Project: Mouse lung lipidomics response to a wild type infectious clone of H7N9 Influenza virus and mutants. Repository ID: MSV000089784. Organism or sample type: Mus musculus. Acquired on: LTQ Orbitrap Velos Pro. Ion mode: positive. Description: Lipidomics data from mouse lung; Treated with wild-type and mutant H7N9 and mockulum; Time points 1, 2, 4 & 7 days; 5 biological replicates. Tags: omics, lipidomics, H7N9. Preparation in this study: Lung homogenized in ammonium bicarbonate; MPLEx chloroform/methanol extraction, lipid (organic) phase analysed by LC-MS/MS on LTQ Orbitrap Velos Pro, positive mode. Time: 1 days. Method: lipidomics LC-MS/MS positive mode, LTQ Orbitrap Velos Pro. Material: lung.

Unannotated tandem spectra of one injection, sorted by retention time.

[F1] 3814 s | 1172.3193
1157.065:100 1156.172:77 1138.926:23 945.619:25 883.022:25 747.568:32 631.422:30 575.263:27 503.264:32 429.225:24

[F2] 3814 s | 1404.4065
1387.096:34 1375.111:48 1360.267:69 1358.359:100 1343.974:96 1232.543:33 1227.186:30 1162.222:31 1129.893:37 693.539:39

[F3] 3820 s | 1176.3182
1176.326:100 1158.907:60 1158.096:90 1115.975:24 1091.541:24 1049.114:44 896.882:24 835.875:44 670.935:28 355.219:28

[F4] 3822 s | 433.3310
363.020:4 345.016:2 210.950:16 208.953:11 149.023:40 98.984:100

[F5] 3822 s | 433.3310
415.352:16 322.925:35 320.949:51 307.168:22 293.161:23 289.157:82 275.083:100 141.053:60 127.118:52 85.108:26

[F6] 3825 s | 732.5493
715.614:11 714.651:16 591.580:23 420.283:11 393.252:5 392.358:7 369.320:10 365.217:5 364.226:33 183.993:100

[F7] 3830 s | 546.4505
529.393:56 528.467:32 527.672:6 501.372:13 490.469:4 488.372:6 486.381:10 483.355:11 447.311:100 417.277:4

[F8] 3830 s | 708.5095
708.510:3 663.453:16 607.391:66 582.369:3 581.366:2 551.328:100 495.266:60 439.203:3 185.077:3 184.073:12

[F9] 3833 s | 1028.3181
516.099:2 311.098:6 239.076:16 238.080:21 237.079:100 223.064:3 163.060:4

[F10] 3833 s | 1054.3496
1036.880:48 1035.907:47 994.017:29 977.392:100 976.742:27 965.795:15 772.640:18 429.056:27 402.225:40 355.129:30

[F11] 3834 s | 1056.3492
1038.815:35 995.965:25 979.182:100 972.860:18 838.616:25 837.838:17 649.502:16 356.087:16 355.109:16 267.048:20

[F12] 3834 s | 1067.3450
1051.066:22 1050.159:26 1049.322:72 1023.867:20 1011.722:100 1006.057:22 836.787:37 759.604:33 757.557:59 635.518:45
